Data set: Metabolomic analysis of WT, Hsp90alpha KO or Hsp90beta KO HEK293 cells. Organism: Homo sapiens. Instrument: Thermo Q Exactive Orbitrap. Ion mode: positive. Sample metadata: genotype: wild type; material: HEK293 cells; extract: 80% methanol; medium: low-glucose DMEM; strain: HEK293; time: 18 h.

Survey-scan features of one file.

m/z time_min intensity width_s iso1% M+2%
141.085 20.22 7.3e4 15 - -
136.050 20.22 6.3e4 15 - -
214.089 20.22 6.2e4 7 - -
171.076 20.22 6.0e4 12 - -
128.107 20.22 6.0e4 16 - -
220.119 20.22 5.9e4 7 - -
158.081 20.22 5.8e4 11 - -
159.113 20.22 5.7e4 12 - -
152.045 20.22 5.7e4 7 - -
169.085 20.22 5.7e4 13 - -
162.090 20.22 5.6e4 15 - -
138.085 20.22 5.5e4 15 - -
142.050 20.22 5.4e4 13 - -
304.248 20.22 5.4e4 5 - -
190.108 20.22 5.3e4 13 - -
155.070 20.22 5.2e4 7 - -
150.079 20.22 5.2e4 9 - -
130.122 20.22 4.8e4 13 - -
157.122 20.22 4.7e4 17 - -
154.061 20.22 4.6e4 13 - -
172.096 20.22 4.5e4 13 - -
160.097 20.22 4.5e4 13 - -
142.122 20.22 4.4e4 13 - -
170.081 20.22 4.4e4 7 - -
214.987 20.22 4.4e4 13 - -
168.076 20.22 4.4e4 12 - -
262.129 20.22 4.2e4 7 - -
158.117 20.22 4.2e4 11 - -
182.092 20.22 3.9e4 12 - -
172.071 20.22 3.9e4 12 - -
174.076 20.22 3.8e4 12 - -
136.021 20.22 3.8e4 16 - -
171.112 20.22 3.7e4 13 - -
201.066 20.22 3.7e4 13 - -
141.077 20.22 3.5e4 13 - -
174.160 20.22 3.3e4 13 - -
140.077 20.22 3.3e4 13 - -
147.079 20.22 3.3e4 16 - -
185.153 20.22 3.3e4 12 - -
199.071 20.22 3.2e4 7 - -
243.135 20.22 3.1e4 5 - -
165.066 20.22 3.1e4 12 - -
170.128 20.22 3.1e4 13 - -
287.221 20.22 3.1e4 7 - -
236.113 20.22 3.0e4 7 - -
183.076 20.22 3.0e4 12 - -
279.158 20.22 3.0e4 7 - -
177.087 20.22 2.9e4 7 - -
